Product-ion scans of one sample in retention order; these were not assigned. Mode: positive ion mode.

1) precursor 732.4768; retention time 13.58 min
 mass/charge     Relative
     175.128          414
     244.161          298
     252.961          354
     282.173          287
     318.946          283
     361.889          271
     379.226          271
     400.749          275
     409.753          565
     439.229          271
     445.274          358
     449.293          275
     457.220          275
     478.318          283
     525.334          271
     533.663          287
     570.383          283
     596.391          279
     711.746          295
     716.596          283
     729.221          462
     732.476          999

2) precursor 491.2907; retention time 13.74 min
 mass/charge     Relative
     111.075          133
     115.117           91
     155.030          100
     162.993          121
     200.106          112
     275.067           96
     281.140           91
     287.155           91
     288.879           95
     312.009           96
     316.184          105
     324.116          114
     337.168          103
     353.166          110
     355.108           95
     357.230          107
     359.101           91
     361.164           93
     377.372          105
     447.212           93
     489.291          127
     491.288          999

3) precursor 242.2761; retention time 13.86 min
 mass/charge     Relative
      80.935          104
      84.954          119
      88.073          137
      93.953           88
     100.111          195
     101.112           90
     117.086          110
     128.138          171
     130.152           90
     134.064           77
     142.155          999
     143.156          124
     161.092          102
     184.199          145
     186.214          294
     187.096          105
     187.219          105
     198.083           90
     198.218           96
     210.876           88
     212.062           83
     242.275          719

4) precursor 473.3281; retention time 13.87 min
 mass/charge     Relative
     120.075          104
     134.022          151
     182.997          102
     210.037          119
     215.112          115
     225.026          112
     233.001          121
     257.133          117
     299.187          100
     309.887          104
     318.758          100
     335.147          121
     340.045          100
     340.258          121
     389.189          115
     431.901          123
     452.340          100
     458.108          104
     471.257          151
     471.312          250
     471.344          174
     473.329          999

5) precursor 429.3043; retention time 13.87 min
 mass/charge     Relative
      90.975           88
      99.054           75
     152.113           84
     155.082           74
     158.959           99
     162.995          133
     171.111           73
     206.115           85
     206.992           72
     215.167           83
     254.998           83
     263.086           72
     270.277           78
     283.112           70
     293.171           70
     309.264           72
     311.284          195
     372.240           74
     427.225          130
     427.286          109
     427.328          101
     429.304          999

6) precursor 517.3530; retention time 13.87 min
 mass/charge     Relative
     136.079           98
     184.979           86
     191.021           86
     243.050          160
     247.015           86
     259.014           89
     311.274           99
     312.110          128
     315.178          116
     379.175           99
     431.261           89
     441.781           92
     465.198          101
     471.289          116
     471.349           95
     475.796           98
     495.810           93
     495.947          113
     514.391           93
     515.334          217
     515.367          249
     517.353          999

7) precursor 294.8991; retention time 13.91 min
 mass/charge     Relative
      56.063           83
      68.939          115
      98.947           86
     115.949          999
     117.943          395
     119.942           96
     122.047           87
     131.041           85
     133.958          159
     137.975          104
     140.031           95
     158.944           90
     160.041           96
     184.013           87
     211.913           99
     213.084           93
     229.930          128
     249.927          109
     252.143           92
     254.257           89
     280.096           90
     293.142           90

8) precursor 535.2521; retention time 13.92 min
 mass/charge     Relative
      79.050          184
     109.089          135
     111.030          150
     158.947          144
     164.914          116
     187.007          119
     214.054          119
     254.951          129
     268.006          138
     287.073          135
     325.182          125
     333.079          125
     353.208          133
     399.744          123
     400.147          123
     401.134          129
     401.210          135
     401.998          129
     409.132          121
     471.022          131
     532.231          131
     535.252          999

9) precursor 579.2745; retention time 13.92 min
 mass/charge     Relative
     120.971          137
     139.150           97
     140.047           93
     158.947           87
     191.074           81
     212.979           82
     221.975           96
     270.129           78
     284.970           72
     295.092           96
     316.024           76
     327.185          188
     351.182           88
     373.171          115
     396.126           72
     411.153          105
     439.139           84
     492.217           73
     575.725           79
     576.351           81
     577.328           73
     579.275          999

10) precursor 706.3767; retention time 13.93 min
 mass/charge     Relative
      90.964          370
     146.074          341
     273.141          375
     295.151          361
     311.910          395
     345.173          361
     357.851          351
     358.182          351
     380.193          843
     390.873          458
     436.896          390
     438.248          346
     469.905          365
     482.480          395
     536.509          390
     571.621          356
     582.402          346
     585.972          419
     608.806          346
     612.345          370
     704.352          424
     706.369          999

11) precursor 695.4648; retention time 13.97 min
 mass/charge     Relative
     186.123          221
     220.999          165
     375.227          174
     377.247          245
     380.237          217
     381.223          161
     409.277          224
     417.254          182
     435.283          163
     439.290          202
     448.966          153
     474.988          153
     489.310          183
     496.823          170
     533.348          187
     563.389          172
     576.382          157
     582.383          178
     583.889          208
     612.385          202
     640.488          155
     695.462          999

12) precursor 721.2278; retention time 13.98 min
 mass/charge     Relative
     175.136          168
     186.125          175
     195.002          127
     357.425          134
     371.238          157
     409.260          167
     410.240          132
     454.683          149
     525.345          241
     554.357          216
     582.028          137
     612.900          164
     634.725          140
     684.446          130
     684.942          130
     696.258          145
     698.063          134
     706.809          129
     717.473          142
     717.717          129
     719.488          147
     721.232          999

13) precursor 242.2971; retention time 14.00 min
 mass/charge     Relative
     100.118          332
     101.118           48
     102.122           51
     111.089           49
     114.129           51
     129.154           67
     130.130           57
     130.166           91
     142.094           47
     142.167          999
     143.170          113
     147.082           53
     162.112           47
     168.187           54
     184.216          225
     186.100           50
     186.232          435
     187.237           84
     193.014           70
     200.117           49
     240.253           47
     242.297          836

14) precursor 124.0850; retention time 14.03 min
 mass/charge     Relative
      72.101          132
      83.058          177
      88.006           96
      94.061          177
     105.074           61
     106.061           56
     107.062          106
     121.092          103
     122.070          107
     122.092           87
     124.085          999

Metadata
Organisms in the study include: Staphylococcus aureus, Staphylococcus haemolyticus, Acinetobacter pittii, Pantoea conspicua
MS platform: maXis
Method: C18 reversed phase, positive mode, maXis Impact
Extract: 50% methanol
Material: bacterial isolate extract
Dataset: Metabolome vs Metagenome Project
Keywords: Bacteria, ISS
MassIVE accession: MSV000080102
